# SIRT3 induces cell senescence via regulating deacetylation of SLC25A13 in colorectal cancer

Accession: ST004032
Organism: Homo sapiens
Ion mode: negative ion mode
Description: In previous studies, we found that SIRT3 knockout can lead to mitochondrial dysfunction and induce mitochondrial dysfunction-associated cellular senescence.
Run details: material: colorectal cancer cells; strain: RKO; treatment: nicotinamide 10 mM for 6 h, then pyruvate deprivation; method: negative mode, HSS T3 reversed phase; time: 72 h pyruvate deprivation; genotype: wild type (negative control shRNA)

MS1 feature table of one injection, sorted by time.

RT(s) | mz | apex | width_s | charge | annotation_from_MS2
348 | 89.0225 | 2.1e7 | 21 | - |
357 | 88.9862 | 2.2e7 | 5 | - |
359 | 88.9862 | 2.1e7 | 10 | - |
368 | 96.9677 | 2.2e6 | 10 | - |
371 | 282.0831 | 6.5e6 | 18 | 1 |
373 | 88.9862 | 2.3e7 | 10 | - |
373 | 89.0225 | 1.9e7 | 14 | - |
388 | 89.0225 | 1.8e7 | 15 | - |
390 | 88.9862 | 2.2e7 | 6 | - |
394 | 89.0226 | 1.5e7 | 4 | - |
400 | 89.0225 | 1.5e7 | 5 | - |
404 | 88.9862 | 2.4e7 | 5 | 1 |
408 | 88.9862 | 2.5e7 | 5 | - |
411 | 89.0226 | 1.6e7 | 5 | - |
421 | 88.9862 | 2.4e7 | 12 | - |
435 | 88.9862 | 2.6e7 | 10 | 1 |
435 | 89.0225 | 1.7e7 | 21 | - |
449 | 112.9837 | 9.4e6 | 34 | 1 |
464 | 96.9677 | 4.1e6 | 29 | - |
469 | 88.9862 | 2.8e7 | 19 | - |
471 | 89.0226 | 1.5e7 | 4 | - |
476 | 235.9247 | 6.7e6 | 244 | 1 |
476 | 207.9296 | 5.4e6 | 274 | - |
476 | 205.8381 | 2.8e6 | 26 | 1 |
476 | 231.9303 | 2.5e6 | 277 | - |
477 | 89.0226 | 1.6e7 | 5 | - |
477 | 197.8063 | 4.6e6 | 23 | - |
477 | 195.8093 | 3.6e6 | 23 | - |
478 | 88.9862 | 3.0e7 | 14 | - |
482 | 199.8034 | 2.2e6 | 23 | - |
484 | 89.0225 | 2.0e7 | 18 | - |
484 | 128.0334 | 5.9e6 | 71 | - |
485 | 88.9862 | 2.8e7 | 8 | 1 |
485 | 134.0453 | 2.2e6 | 127 | - | C4H8NO4-
486 | 267.0724 | 2.7e8 | 4 | 1 |
486 | 282.0831 | 1.1e8 | 4 | 1 |
486 | 550.1631 | 3.7e7 | 4 | 1 |
486 | 535.1522 | 3.0e7 | 4 | 1 | C20H23N8O10-
486 | 251.0773 | 1.9e7 | 4 | 1 |
486 | 497.1000 | 1.3e7 | 4 | 1 |
486 | 266.0884 | 9.7e6 | 4 | 1 |
486 | 611.1789 | 8.8e6 | 4 | - |
486 | 565.1735 | 8.3e6 | 4 | - | C20H25N10O10-
486 | 135.0291 | 7.3e6 | 4 | 1 |
486 | 596.1683 | 6.8e6 | 4 | - |
486 | 346.0543 | 5.8e6 | 4 | 1 | C10H13N5O7P-
486 | 357.0674 | 4.6e6 | 4 | - |
486 | 372.0781 | 4.5e6 | 4 | - |
486 | 534.1682 | 4.3e6 | 3 | - |
486 | 330.0678 | 4.0e6 | 5 | 1 |
486 | 306.0751 | 3.9e6 | 5 | 1 |
486 | 268.0694 | 3.5e6 | 4 | - |
486 | 586.1396 | 3.3e6 | 4 | - |
486 | 487.1599 | 3.1e6 | 4 | 1 |
486 | 473.1444 | 3.0e6 | 4 | 1 |
486 | 601.1490 | 2.9e6 | 4 | 1 |
486 | 150.0401 | 2.5e6 | 4 | - |
486 | 345.0784 | 2.3e6 | 5 | - |
486 | 283.0672 | 8.5e6 | 4 | 1 |
486 | 328.0885 | 7.3e6 | 4 | 1 | C11H14N5O7-
486 | 303.0489 | 4.4e6 | 5 | 1 |
486 | 362.0492 | 3.9e6 | 4 | 1 |
486 | 318.0596 | 3.5e6 | 5 | 1 |
486 | 222.0618 | 2.2e6 | 4 | - |
487 | 457.1558 | 1.0e7 | 4 | 1 | C18H25N4O10-
487 | 296.0987 | 6.1e6 | 4 | 1 |
487 | 579.0247 | 5.2e6 | 12 | - | Uridine 5'-diphosphoglucuronic acid, C15H22N2O18P2 [M-H]-
487 | 235.0446 | 3.7e6 | 4 | - | C8H11O8-
487 | 217.0339 | 2.2e6 | 4 | - |
488 | 245.1130 | 1.1e7 | 9 | 1 |
488 | 281.0879 | 9.4e6 | 4 | - |
488 | 257.0767 | 8.7e6 | 4 | 1 |
488 | 376.1168 | 4.6e6 | 4 | 1 |
488 | 117.0538 | 2.8e6 | 4 | - |
488 | 376.0787 | 2.7e6 | 6 | 1 |
489 | 662.1549 | 2.9e7 | 4 | 1 |
489 | 378.1325 | 1.8e7 | 4 | 1 |
489 | 303.0821 | 5.2e6 | 6 | 1 |
489 | 320.0721 | 4.2e6 | 6 | 1 |
489 | 180.0649 | 3.9e6 | 4 | - |
489 | 214.0706 | 3.1e6 | 4 | - |
489 | 293.0534 | 3.0e6 | 6 | 1 |
489 | 302.1345 | 2.3e6 | 6 | 1 |
490 | 287.0873 | 4.2e7 | 4 | 1 |
490 | 241.0817 | 2.6e7 | 4 | 1 |
490 | 164.0699 | 2.5e7 | 4 | 1 |
490 | 304.0774 | 1.6e7 | 4 | 1 |
490 | 277.0585 | 1.5e7 | 4 | 1 |
490 | 293.1131 | 4.5e6 | 4 | 1 |
490 | 310.1145 | 3.8e6 | 4 | - |
490 | 406.1603 | 3.6e6 | 4 | - |
490 | 231.0431 | 2.9e6 | 5 | - |
490 | 481.1050 | 2.6e6 | 4 | - |
490 | 354.1041 | 2.5e6 | 6 | - | C13H16N5O7-
490 | 284.0878 | 2.4e6 | 5 | - |
490 | 392.1113 | 2.4e6 | 4 | - |
492 | 582.1885 | 4.2e6 | 3 | - |
492 | 221.0917 | 3.5e6 | 4 | - |
492 | 265.0818 | 2.7e6 | 4 | - |
492 | 187.1071 | 2.2e6 | 4 | - |
494 | 218.1019 | 4.6e8 | 5 | 1 |
494 | 437.2123 | 9.5e7 | 4 | 1 | C18H33N2O10-
494 | 281.0978 | 1.4e7 | 6 | 1 |
494 | 472.1566 | 8.9e6 | 5 | 1 | C20H22N7O7-
494 | 146.0804 | 5.7e6 | 4 | - |
494 | 390.1325 | 5.1e6 | 5 | 1 |
494 | 459.1942 | 4.6e6 | 4 | - | C18H32N2NaO10-
494 | 316.0788 | 3.8e6 | 4 | - |
494 | 227.1023 | 3.3e6 | 5 | - |
494 | 88.0385 | 3.2e6 | 5 | - |
494 | 464.2229 | 2.6e6 | 3 | - |
495 | 254.0788 | 8.0e6 | 5 | 1 | C9H17NO5 [M+Cl]-
495 | 392.1481 | 2.8e6 | 6 | 1 |
495 | 303.1185 | 2.2e6 | 7 | - |
496 | 131.0331 | 5.7e6 | 5 | - |
496 | 316.1500 | 5.3e6 | 6 | 1 |
496 | 286.0896 | 4.5e6 | 5 | - | C10H17NNaO7-
496 | 411.1253 | 4.2e6 | 5 | 1 |
497 | 357.0877 | 1.2e7 | 4 | 1 |
499 | 203.0811 | 2.4e7 | 5 | 1 |
499 | 279.0975 | 6.9e6 | 4 | 1 | Asp-Phe, C13H16N2O5 [M-H]-
499 | 271.0689 | 3.5e6 | 5 | 1 | C12H12N2NaO4-
499 | 174.0213 | 2.4e6 | 4 | - |
500 | 259.1288 | 1.9e7 | 5 | 1 |
502 | 274.0922 | 3.0e6 | 4 | - |
503 | 145.0488 | 6.4e6 | 6 | 1 |
503 | 784.1470 | 2.8e6 | 13 | - |
504 | 89.0226 | 1.8e7 | 11 | - |
504 | 88.9862 | 5.1e6 | 4 | - |
504 | 273.0329 | 3.7e6 | 4 | 1 |
505 | 303.0644 | 2.8e6 | 6 | 1 |
507 | 181.0490 | 3.7e7 | 4 | 1 |
507 | 176.0370 | 1.0e7 | 3 | 1 |
508 | 149.0259 | 1.4e7 | 4 | 1 |
508 | 421.1350 | 1.2e7 | 4 | 1 | C18H21N4O8-
508 | 375.1295 | 3.8e6 | 4 | 1 |
508 | 455.0957 | 3.7e6 | 5 | 1 |
508 | 255.0874 | 2.9e6 | 4 | 1 |
508 | 438.1246 | 2.8e6 | 4 | 1 |
509 | 370.1604 | 2.5e6 | 5 | 1 |
510 | 88.9862 | 3.5e6 | 4 | - |
511 | 158.0805 | 4.9e6 | 4 | 1 |
512 | 190.0527 | 7.2e7 | 5 | 1 |
515 | 206.0477 | 2.4e6 | 8 | - |
518 | 89.0226 | 1.6e7 | 17 | - |
518 | 235.9248 | 2.5e6 | 104 | - |
518 | 289.1005 | 2.4e6 | 5 | 1 |
521 | 197.8064 | 3.6e6 | 36 | 1 |
521 | 195.8093 | 2.7e6 | 37 | - |
521 | 159.0645 | 2.6e6 | 5 | 1 |
524 | 241.1181 | 2.8e6 | 5 | 1 |
530 | 165.0176 | 3.4e7 | 8 | 1 |
530 | 121.0276 | 1.0e7 | 9 | 1 |
530 | 186.1119 | 2.8e6 | 5 | 1 |
532 | 169.9900 | 1.2e7 | 5 | 1 |
532 | 126.0000 | 9.1e6 | 5 | 1 |
535 | 246.0429 | 3.3e6 | 5 | 1 |
543 | 192.0650 | 1.9e7 | 5 | 1 |
543 | 172.0962 | 2.6e6 | 5 | 1 |
545 | 173.0802 | 9.5e6 | 5 | 1 |
554 | 121.0276 | 5.6e6 | 7 | 1 |
555 | 206.0807 | 2.2e6 | 5 | 1 |
556 | 343.1384 | 4.1e6 | 5 | 1 |
557 | 89.0225 | 1.3e7 | 39 | - |
559 | 408.1218 | 5.6e6 | 5 | 1 |
561 | 171.0646 | 1.0e7 | 5 | 1 |
561 | 165.0540 | 9.2e6 | 5 | 1 |
561 | 127.0746 | 2.5e6 | 5 | 1 |
564 | 204.0651 | 5.7e6 | 5 | 1 |
564 | 351.1006 | 5.0e6 | 7 | 1 | C16H19N2O5S-
565 | 307.1110 | 5.9e7 | 8 | 1 |
565 | 329.1891 | 1.8e7 | 5 | 1 |
565 | 229.1333 | 5.9e6 | 8 | 1 |
566 | 109.0388 | 4.0e6 | 143 | 1 |
571 | 187.0959 | 1.7e7 | 5 | 1 |
574 | 333.0902 | 2.7e6 | 6 | 1 | C16H17N2O4S-
579 | 179.0333 | 5.7e6 | 5 | 1 |
580 | 353.0475 | 1.9e7 | 28 | 1 |
588 | 371.0579 | 3.3e6 | 26 | 1 |
593 | 146.9641 | 2.9e6 | 43 | - |
594 | 556.2312 | 4.0e6 | 5 | 1 | C25H38N3O9S-
597 | 201.1117 | 3.2e6 | 6 | 1 | Sebacic acid, C10H18O4 [M-H]-
601 | 228.1591 | 3.6e6 | 5 | 1 | C12H22NO3-
603 | 89.0225 | 1.0e7 | 84 | - |
608 | 112.9837 | 4.6e6 | 115 | - |
611 | 83.0232 | 7.5e6 | 161 | - |
613 | 146.9641 | 2.7e6 | 33 | - |
619 | 116.9266 | 4.5e6 | 43 | - |
620 | 436.2816 | 2.2e7 | 57 | 1 | C21H43NO6P-
621 | 289.1004 | 6.9e6 | 6 | 1 |
621 | 401.0771 | 2.9e6 | 6 | 1 |
621 | 215.1274 | 2.7e6 | 6 | 1 |
622 | 333.0901 | 5.0e7 | 6 | 1 | Penicillin G, C16H18N2O4S [M-H]-
622 | 192.0472 | 2.8e7 | 6 | 1 |
624 | 128.0334 | 5.9e6 | 147 | - |
625 | 242.1749 | 8.1e7 | 6 | 1 | C13H24NO3-
626 | 329.2320 | 2.8e6 | 6 | 1 |
627 | 526.1633 | 3.0e6 | 15 | 1 |
628 | 478.2920 | 6.4e6 | 83 | 1 | LPE 18:1, C23H46NO7P [M-H]-
642 | 443.1692 | 4.4e6 | 6 | 1 |
